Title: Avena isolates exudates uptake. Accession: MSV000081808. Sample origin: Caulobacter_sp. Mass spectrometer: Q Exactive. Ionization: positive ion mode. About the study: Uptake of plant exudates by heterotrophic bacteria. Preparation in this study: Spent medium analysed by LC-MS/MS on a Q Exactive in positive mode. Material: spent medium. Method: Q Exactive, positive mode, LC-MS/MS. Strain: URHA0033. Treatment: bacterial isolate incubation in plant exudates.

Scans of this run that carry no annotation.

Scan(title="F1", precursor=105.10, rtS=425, peak_list=[(58.0662, 9), (60.0819, 100), (61.0852, 7)])

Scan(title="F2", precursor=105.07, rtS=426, peak_list=[(58.0662, 8), (60.0819, 100), (61.0852, 7)])

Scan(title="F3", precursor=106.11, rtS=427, peak_list=[(58.0662, 11), (59.0695, 10), (60.0818, 83), (61.0852, 100), (106.1123, 99)])

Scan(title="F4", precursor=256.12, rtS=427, peak_list=[(54.9639, 1), (55.0411, 2), (60.0455, 100), (90.0559, 11), (94.9883, 2), (108.1072, 2), (130.1573, 2), (177.0547, 2), (238.1076, 3), (256.1185, 35)])

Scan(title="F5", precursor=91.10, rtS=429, peak_list=[(57.0583, 1), (70.0661, 7), (72.0817, 100), (73.0850, 10)])

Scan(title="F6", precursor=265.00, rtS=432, peak_list=[(101.0418, 3), (145.1051, 3), (219.1313, 3), (223.9775, 36), (241.9883, 100), (256.0039, 35)])

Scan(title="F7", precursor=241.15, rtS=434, peak_list=[(60.0455, 13), (104.1078, 100), (105.1110, 2), (154.8132, 1), (213.9929, 2), (225.8249, 1)])

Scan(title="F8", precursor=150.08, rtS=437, peak_list=[(63.0757, 1), (65.0397, 3), (71.0087, 1), (89.0604, 1), (121.0291, 15), (122.0326, 3), (132.1025, 5), (150.0780, 100)])

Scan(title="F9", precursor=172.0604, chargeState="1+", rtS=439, peak_list=[(72.0454, 14), (82.0297, 14), (82.0660, 9), (84.0453, 9), (89.0718, 19), (100.0401, 13), (126.0555, 93), (128.0347, 52), (154.0503, 36), (172.0610, 100)])

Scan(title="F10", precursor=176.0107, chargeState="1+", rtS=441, peak_list=[(59.0500, 2), (98.9850, 8), (108.9766, 1), (129.1052, 100), (132.0215, 36), (140.0797, 2), (149.0240, 10), (159.8240, 1), (170.9648, 2), (176.0114, 13)])

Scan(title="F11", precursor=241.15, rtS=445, peak_list=[(60.0454, 4), (104.1078, 100), (112.0377, 14), (153.0530, 22), (204.7601, 3), (212.8632, 2), (224.0902, 18)])

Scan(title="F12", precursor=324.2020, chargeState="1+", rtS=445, peak_list=[(103.0396, 6), (103.0760, 37), (121.0871, 4), (125.0975, 4), (143.1073, 7), (169.1235, 6), (231.1599, 100), (243.1593, 16), (261.1699, 30), (307.1758, 11)])

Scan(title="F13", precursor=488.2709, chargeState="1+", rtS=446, peak_list=[(87.0451, 14), (89.0606, 23), (103.0398, 100), (113.0604, 9), (133.0864, 28), (147.0657, 16), (191.0918, 9), (395.2285, 19), (425.2401, 18), (488.2729, 58)])

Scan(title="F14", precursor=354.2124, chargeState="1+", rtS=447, peak_list=[(103.0398, 100), (103.0762, 40), (129.0914, 24), (133.0864, 24), (147.0656, 16), (155.1073, 36), (191.0921, 22), (261.1707, 69), (291.1809, 55), (319.1756, 30)])

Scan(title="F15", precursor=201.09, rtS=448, peak_list=[(62.0611, 7), (70.0662, 8), (71.0614, 3), (74.0974, 3), (102.0922, 21), (159.9707, 4), (177.9812, 10), (183.0771, 100), (184.0806, 6), (201.0878, 69)])

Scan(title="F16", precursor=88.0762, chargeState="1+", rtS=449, peak_list=[(70.0662, 27), (71.0695, 1), (72.0454, 3), (72.0818, 11), (88.0766, 100)])

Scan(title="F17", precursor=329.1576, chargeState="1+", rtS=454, peak_list=[(98.9850, 19), (107.9677, 2), (116.0630, 1), (174.9931, 5), (176.9908, 3), (244.0806, 10), (251.0005, 1), (252.9982, 2), (311.1473, 1), (329.1584, 100)])

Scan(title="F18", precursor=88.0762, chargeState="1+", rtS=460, peak_list=[(70.0662, 27), (72.0454, 4), (72.0818, 12), (88.0766, 100)])

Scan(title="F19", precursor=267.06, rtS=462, peak_list=[(98.9850, 1), (132.0659, 2), (134.0331, 100), (135.0370, 7), (140.0586, 2), (150.0556, 43), (151.0590, 1), (155.0319, 1), (248.9521, 1), (267.0568, 42)])

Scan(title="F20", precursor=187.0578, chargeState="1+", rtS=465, peak_list=[(60.0818, 3), (83.0866, 3), (88.0225, 25), (104.9931, 1), (105.0490, 2), (130.9390, 1), (138.0558, 1), (142.0694, 2), (144.1389, 14), (187.0584, 100)])

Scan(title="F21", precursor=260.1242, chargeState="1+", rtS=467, peak_list=[(58.0661, 2), (90.0558, 2), (144.0667, 5), (149.0239, 4), (171.0770, 100), (172.0802, 4), (206.0924, 2), (220.0786, 1), (224.1038, 13), (260.1249, 43)])

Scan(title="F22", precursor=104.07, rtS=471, peak_list=[(58.0662, 72), (60.0819, 100), (104.0717, 12)])

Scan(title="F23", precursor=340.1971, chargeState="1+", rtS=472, peak_list=[(103.0398, 100), (115.0763, 3), (141.0916, 6), (147.0660, 17), (163.0974, 6), (165.0765, 3), (191.0921, 28), (247.1554, 3), (277.1647, 3), (305.1601, 21)])

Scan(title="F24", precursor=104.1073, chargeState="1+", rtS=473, peak_list=[(58.0662, 26), (59.0696, 1), (60.0819, 15), (104.1078, 100)])

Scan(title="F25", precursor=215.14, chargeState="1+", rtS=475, peak_list=[(70.0662, 100), (71.0695, 2), (72.0818, 26), (74.0976, 10), (97.9952, 1), (98.9847, 1), (154.0504, 1), (169.1347, 4), (215.1404, 68)])

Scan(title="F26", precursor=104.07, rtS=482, peak_list=[(58.0662, 100), (59.0696, 2), (60.0818, 41), (104.0714, 21)])

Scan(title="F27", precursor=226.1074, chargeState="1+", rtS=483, peak_list=[(56.0506, 2), (60.0455, 100), (72.0454, 2), (74.0610, 2), (90.0558, 11), (107.0499, 5), (147.0447, 3), (190.0871, 3), (208.0977, 3), (226.1082, 25)])

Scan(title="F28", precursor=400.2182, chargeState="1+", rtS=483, peak_list=[(87.0450, 16), (89.0606, 10), (103.0397, 100), (129.0552, 9), (147.0656, 20), (191.0924, 11), (235.1176, 12), (279.1446, 14), (307.1762, 11), (337.1873, 18)])

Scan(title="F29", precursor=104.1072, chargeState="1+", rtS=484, peak_list=[(58.0662, 25), (59.0697, 1), (60.0818, 14), (104.1077, 100)])

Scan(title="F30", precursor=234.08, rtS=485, peak_list=[(74.9767, 1), (79.8818, 1), (103.0399, 2), (112.0740, 19), (134.0093, 1), (144.9935, 72), (190.0439, 1), (234.0776, 100)])
